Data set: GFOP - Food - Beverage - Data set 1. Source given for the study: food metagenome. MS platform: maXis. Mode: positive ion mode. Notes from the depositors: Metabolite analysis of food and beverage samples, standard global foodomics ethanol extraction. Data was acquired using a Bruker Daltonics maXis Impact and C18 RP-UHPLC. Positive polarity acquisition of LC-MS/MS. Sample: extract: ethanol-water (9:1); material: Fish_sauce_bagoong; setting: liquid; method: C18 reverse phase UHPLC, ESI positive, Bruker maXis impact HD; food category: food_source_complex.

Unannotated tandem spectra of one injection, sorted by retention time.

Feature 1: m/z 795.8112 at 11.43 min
strong (>30%): 117.0877 186.1255 438.2885 473.9821 505.3426 525.8464 545.3726 551.3633 554.3751 554.8731 583.8998 641.4361 670.4265 793.4998

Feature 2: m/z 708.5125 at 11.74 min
strong (>30%): 495.2653 551.3302 607.3921 608.3960 663.4525 664.4575
medium (5-30%): 439.2076 496.2708 552.3260 553.3348 609.3965 665.4600 708.5149
weak (<5%): 705.5315

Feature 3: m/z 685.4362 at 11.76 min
strong (>30%): 685.4363

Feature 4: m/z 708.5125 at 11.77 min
strong (>30%): 495.2659 551.3294 552.3295 607.3920 608.3946 663.4550 664.4600
medium (5-30%): 439.2018 496.2706 553.3406 609.3937 665.4615
weak (<5%): 497.2781 607.3018

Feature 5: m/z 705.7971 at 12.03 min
strong (>30%): 705.7984
medium (5-30%): 424.2670 452.2849 475.2907 533.3325 551.3238 591.3669 607.3895 649.4156 650.4182 690.1381 690.4673 691.1396

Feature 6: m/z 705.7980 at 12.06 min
strong (>30%): 705.7974
medium (5-30%): 417.2479 423.2644 475.2836 481.3054 533.3221 663.4544 671.1215 690.1274 690.4685 690.7938 691.1179
weak (<5%): 649.4111

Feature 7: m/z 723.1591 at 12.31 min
strong (>30%): 649.4166 685.4371 686.4390
medium (5-30%): 481.3032 533.3299 539.3564 568.3759 597.3871

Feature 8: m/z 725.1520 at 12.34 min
strong (>30%): 685.4339 725.1462
medium (5-30%): 162.0526 176.0649 417.2436 423.2628 423.7639 510.3324 649.4222 686.4461 709.4868

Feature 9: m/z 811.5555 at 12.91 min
strong (>30%): 811.5587
medium (5-30%): 117.0927 176.0679 438.2808 467.3139 493.3238 512.6781 513.0144 525.3416 590.7384 728.4932 737.5012 795.5406 796.5511
